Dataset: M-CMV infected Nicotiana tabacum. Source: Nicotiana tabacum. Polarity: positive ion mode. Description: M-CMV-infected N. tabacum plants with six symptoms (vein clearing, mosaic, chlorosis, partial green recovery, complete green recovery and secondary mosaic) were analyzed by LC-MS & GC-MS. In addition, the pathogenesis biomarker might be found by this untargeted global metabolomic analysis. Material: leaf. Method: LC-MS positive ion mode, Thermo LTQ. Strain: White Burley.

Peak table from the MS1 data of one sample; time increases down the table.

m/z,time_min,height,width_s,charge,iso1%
611.4,4.58,1.4e4,9,-,-
461.2,4.58,1.4e4,4,-,-
462.2,4.58,1.3e4,8,-,-
214.3,4.59,4.7e4,2,-,-
236.1,4.59,3.5e4,2,-,-
502.2,4.59,2.4e4,4,-,-
303.4,4.59,2.4e4,2,-,-
104.0,4.59,2.2e4,98,-,-
536.2,4.59,2.1e4,3,-,-
311.4,4.59,2.0e4,3,-,-
461.5,4.59,1.8e4,2,-,-
777.6,4.59,1.6e4,1,1,67
312.3,4.59,1.6e4,4,-,-
805.4,4.60,6.4e4,3,-,-
253.2,4.60,3.5e4,2,-,-
365.4,4.60,2.7e4,2,-,-
827.5,4.60,4.6e4,1,1,38
450.1,4.60,1.5e4,3,-,-
416.3,4.60,1.5e4,4,-,-
435.9,4.61,6.8e4,2,1,20
268.2,4.61,4.1e4,4,-,-
510.3,4.61,1.6e4,3,-,-
509.0,4.61,1.5e4,2,-,-
438.7,4.62,5.2e4,2,-,-
440.0,4.62,4.5e4,2,1,37
255.3,4.62,3.1e4,3,-,-
207.2,4.62,6.7e4,2,-,-
439.2,4.62,6.6e4,2,-,-
224.3,4.62,6.4e4,3,-,-
230.4,4.62,4.3e4,2,-,-
144.1,4.62,2.2e4,4,-,-
267.3,4.62,2.0e4,4,-,-
282.2,4.62,1.6e4,9,-,-
432.3,4.63,4.8e4,4,-,-
216.2,4.63,3.8e4,3,-,-
504.0,4.63,3.0e4,3,1,29
254.2,4.63,2.6e4,4,-,-
240.1,4.63,2.4e4,3,-,-
789.9,4.63,2.4e4,4,-,-
703.1,4.63,2.0e4,3,-,-
